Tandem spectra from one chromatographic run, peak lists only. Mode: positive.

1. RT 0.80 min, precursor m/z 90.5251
88.020 / 100; 79.017 / 60; 88.053 / 16; 81.083 / 11

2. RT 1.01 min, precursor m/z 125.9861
84.959 / 100; 114.060 / 77; 88.022 / 57; 108.988 / 55; 109.071 / 52; 124.056 / 49; 91.024 / 39; 98.054 / 38; 102.965 / 35; 120.980 / 33; 94.111 / 22

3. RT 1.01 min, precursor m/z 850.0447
808.000 / 100; 850.043 / 42; 282.138 / 42; 538.929 / 42; 789.994 / 37; 235.978 / 36; 804.381 / 35; 674.960 / 34; 568.650 / 31; 245.937 / 30; 671.395 / 30; 793.871 / 30; 816.323 / 29; 751.868 / 27; 812.073 / 27; 359.956 / 25; 733.905 / 25; 809.004 / 25; 256.968 / 25; 622.012 / 25; 751.110 / 25; 749.346 / 24

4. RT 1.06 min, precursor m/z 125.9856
109.027 / 100; 97.025 / 92; 84.053 / 88; 84.962 / 82; 120.118 / 82; 106.988 / 57; 99.004 / 52

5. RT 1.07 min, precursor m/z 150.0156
150.017 / 100; 132.002 / 64; 122.017 / 42; 128.019 / 39; 126.042 / 28; 137.056 / 27; 148.019 / 25; 119.042 / 15; 130.038 / 9

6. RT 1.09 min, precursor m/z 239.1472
239.150 / 100; 236.956 / 54; 199.895 / 52; 121.986 / 42; 133.088 / 40; 109.096 / 28; 143.994 / 28; 204.052 / 17; 161.098 / 5

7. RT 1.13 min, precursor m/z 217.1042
217.105 / 100; 193.951 / 81; 153.959 / 48; 137.014 / 45; 116.001 / 41; 157.081 / 38; 104.069 / 37; 158.159 / 37; 190.135 / 36; 152.932 / 34; 199.955 / 31; 149.979 / 30; 197.042 / 29; 194.949 / 25; 190.014 / 23; 143.989 / 21; 195.110 / 14; 113.931 / 3

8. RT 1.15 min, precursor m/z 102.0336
88.022 / 100; 97.029 / 70; 79.016 / 62; 84.957 / 18; 91.028 / 18; 89.021 / 15; 100.017 / 13; 100.035 / 13; 87.969 / 12; 100.032 / 11; 88.098 / 9; 89.918 / 8; 79.895 / 7; 81.947 / 7; 100.021 / 4; 90.861 / 4; 88.059 / 3; 100.058 / 3; 89.047 / 3

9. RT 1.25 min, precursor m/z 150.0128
132.003 / 100; 150.012 / 60; 97.033 / 40; 113.960 / 34; 131.976 / 23; 88.010 / 23; 89.058 / 23

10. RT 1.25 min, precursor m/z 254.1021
172.094 / 100; 219.209 / 96; 239.153 / 90; 211.133 / 64; 123.082 / 62; 234.929 / 58; 254.098 / 50; 239.181 / 47; 167.940 / 43; 167.979 / 42; 201.852 / 37; 194.999 / 35; 206.882 / 35; 235.932 / 34; 212.946 / 31; 231.907 / 31; 196.055 / 28; 191.024 / 24; 174.916 / 22; 237.137 / 14

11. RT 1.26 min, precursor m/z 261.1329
261.131 / 100; 203.039 / 34; 144.993 / 24; 240.042 / 23; 162.003 / 22; 220.054 / 22; 240.015 / 22; 143.999 / 20; 212.076 / 19; 234.908 / 19; 136.933 / 18; 225.067 / 17; 204.035 / 16; 219.014 / 16; 235.032 / 16; 222.044 / 11; 200.940 / 11; 238.041 / 8; 131.967 / 5

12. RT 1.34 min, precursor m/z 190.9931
167.977 / 100; 139.983 / 22; 149.966 / 21; 129.125 / 17; 105.965 / 16; 156.133 / 16; 97.959 / 16; 146.070 / 15; 186.120 / 15; 126.977 / 14; 168.976 / 14; 169.976 / 14; 167.952 / 14; 144.962 / 13; 117.975 / 13; 176.994 / 13; 143.996 / 12; 150.969 / 12; 84.963 / 12; 125.988 / 12; 80.943 / 11; 169.008 / 11

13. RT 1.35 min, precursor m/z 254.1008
254.103 / 100; 172.099 / 53; 85.102 / 34; 231.918 / 24; 129.091 / 23; 250.938 / 23; 133.089 / 22; 195.004 / 22; 243.911 / 21; 242.906 / 21; 166.005 / 20; 235.136 / 20; 125.035 / 20; 151.106 / 19; 137.130 / 18; 203.992 / 17; 251.001 / 17; 194.078 / 16; 239.152 / 15; 219.214 / 6; 171.868 / 2; 248.074 / 2

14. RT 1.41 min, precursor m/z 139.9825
139.983 / 100; 82.023 / 26; 126.961 / 19; 116.965 / 17; 121.028 / 14; 117.960 / 13; 97.963 / 13; 121.972 / 13; 125.910 / 12; 80.943 / 11; 96.968 / 11; 127.958 / 11; 111.966 / 11; 120.976 / 10; 98.954 / 10; 96.063 / 9; 115.966 / 9; 122.967 / 8; 84.956 / 8; 131.972 / 5; 137.986 / 2

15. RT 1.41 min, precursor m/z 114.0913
114.091 / 100; 99.945 / 5

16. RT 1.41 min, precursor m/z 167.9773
167.976 / 100; 149.965 / 23; 144.959 / 12; 155.991 / 12; 84.958 / 10; 125.985 / 10; 125.091 / 10; 126.950 / 9; 139.982 / 8; 151.094 / 8; 80.947 / 8; 131.930 / 8; 117.966 / 8; 150.967 / 8; 98.958 / 8; 148.974 / 7; 116.963 / 7; 130.964 / 7; 163.068 / 7; 105.978 / 7; 136.947 / 6; 143.997 / 6

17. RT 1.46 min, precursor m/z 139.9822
116.968 / 100; 139.983 / 92; 98.955 / 33; 82.027 / 25; 80.943 / 21; 134.957 / 18; 126.960 / 16; 102.969 / 16; 81.944 / 16; 97.959 / 16; 97.026 / 14; 121.968 / 13; 134.008 / 11; 108.960 / 10; 84.961 / 9; 117.964 / 9; 75.875 / 1

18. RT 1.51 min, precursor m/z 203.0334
143.998 / 100; 162.007 / 78; 84.957 / 49; 116.983 / 43; 142.977 / 41; 162.973 / 37; 203.036 / 36; 169.981 / 34; 181.005 / 32; 176.088 / 27; 157.977 / 26; 162.999 / 25; 180.014 / 24; 160.989 / 23; 144.988 / 20; 198.033 / 19; 186.965 / 17; 123.968 / 3; 160.171 / 3

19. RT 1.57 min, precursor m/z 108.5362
106.036 / 100; 96.009 / 56; 97.027 / 49; 99.011 / 41; 98.991 / 36; 97.869 / 17; 98.014 / 16; 87.004 / 8

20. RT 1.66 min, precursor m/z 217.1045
217.105 / 100; 194.985 / 17; 157.051 / 15; 133.927 / 13; 104.118 / 13; 194.022 / 13; 176.936 / 13; 177.126 / 12; 103.925 / 12; 206.005 / 12; 114.087 / 12; 102.063 / 11; 143.999 / 11; 186.927 / 11; 193.994 / 10; 198.975 / 10; 140.996 / 10; 177.958 / 10; 175.940 / 9; 200.014 / 9; 168.007 / 8; 136.073 / 8

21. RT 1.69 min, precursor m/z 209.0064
185.985 / 100; 186.012 / 42; 157.993 / 38; 89.058 / 35; 191.995 / 34; 150.067 / 33; 158.993 / 30; 158.965 / 29; 165.992 / 28; 187.008 / 28; 162.008 / 27; 184.170 / 26; 125.987 / 25; 167.976 / 23; 162.953 / 23; 144.959 / 21; 98.953 / 19; 186.967 / 18; 146.941 / 13; 86.948 / 3; 151.108 / 3

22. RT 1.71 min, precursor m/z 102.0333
88.022 / 100; 97.028 / 34; 84.961 / 11; 79.017 / 11; 100.038 / 9; 98.034 / 9; 89.022 / 8; 90.018 / 8; 80.016 / 7; 85.022 / 6; 87.977 / 5; 96.870 / 5; 99.019 / 5; 79.055 / 4; 91.024 / 2

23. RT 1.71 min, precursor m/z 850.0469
807.996 / 100; 850.050 / 98; 107.969 / 49; 236.975 / 48; 808.990 / 48; 276.972 / 45; 415.341 / 40; 172.098 / 35; 724.744 / 35; 319.943 / 34; 675.991 / 32; 245.984 / 31; 246.917 / 31; 678.953 / 31; 809.070 / 31; 563.919 / 30; 370.985 / 29; 431.954 / 29; 451.949 / 29; 563.957 / 29; 677.286 / 29; 338.926 / 29

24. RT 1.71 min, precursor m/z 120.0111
96.995 / 100; 84.958 / 77; 97.025 / 73; 101.023 / 67; 102.053 / 67; 108.957 / 44; 97.103 / 8

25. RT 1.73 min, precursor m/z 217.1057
217.107 / 100; 212.953 / 51; 176.930 / 43; 183.017 / 35; 177.981 / 31; 187.929 / 30; 173.968 / 29; 131.972 / 28; 151.948 / 28; 175.956 / 28; 176.889 / 27; 184.929 / 27; 186.955 / 26; 194.947 / 24; 136.926 / 23; 158.082 / 23; 194.902 / 23; 147.987 / 22; 125.987 / 20; 146.987 / 20; 177.005 / 20; 213.960 / 17

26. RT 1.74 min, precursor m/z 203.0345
162.009 / 100; 143.998 / 66; 179.021 / 61; 155.967 / 54; 144.987 / 41; 161.005 / 36; 178.955 / 32; 160.985 / 19; 180.017 / 7

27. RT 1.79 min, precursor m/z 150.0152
150.014 / 100; 132.000 / 54; 128.014 / 37; 110.005 / 34; 84.954 / 31; 131.974 / 28; 146.027 / 25; 98.961 / 20

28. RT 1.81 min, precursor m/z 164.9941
138.992 / 100; 124.083 / 73; 141.977 / 60; 96.960 / 57; 142.963 / 57; 114.973 / 51; 89.056 / 50; 106.027 / 46; 143.996 / 46; 140.982 / 42; 151.972 / 39; 136.958 / 28; 153.888 / 5

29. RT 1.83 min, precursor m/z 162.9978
139.981 / 100; 84.960 / 44; 138.989 / 42; 121.975 / 41; 125.983 / 35; 162.998 / 34; 143.996 / 26; 140.037 / 23; 106.987 / 23; 103.001 / 22; 116.969 / 20; 140.984 / 20; 161.000 / 20; 145.998 / 17; 148.086 / 16; 129.005 / 16; 105.033 / 14; 131.044 / 13; 140.058 / 11; 106.854 / 9

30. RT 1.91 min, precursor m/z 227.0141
186.955 / 100; 162.007 / 79; 167.046 / 55; 198.964 / 54; 195.124 / 51; 182.007 / 50; 144.001 / 48; 162.999 / 44; 175.000 / 44; 175.150 / 40; 186.984 / 40; 168.972 / 39; 116.962 / 36; 182.915 / 36; 204.004 / 36; 185.993 / 35; 201.013 / 34; 166.960 / 33; 144.102 / 30; 145.953 / 30; 159.975 / 28; 186.224 / 21

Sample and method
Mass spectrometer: maXis
Study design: Skin swabs from Hadza people and from chimpanzees, plus environmental items such as repellents, were profiled by untargeted LC-MS/MS. The design compares skin of different body sites and species against control blanks.
Run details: method: C18 reversed-phase, positive mode, maXis; run type: blank
Data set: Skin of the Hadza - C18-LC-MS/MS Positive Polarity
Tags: food, honey, plants, environment
MassIVE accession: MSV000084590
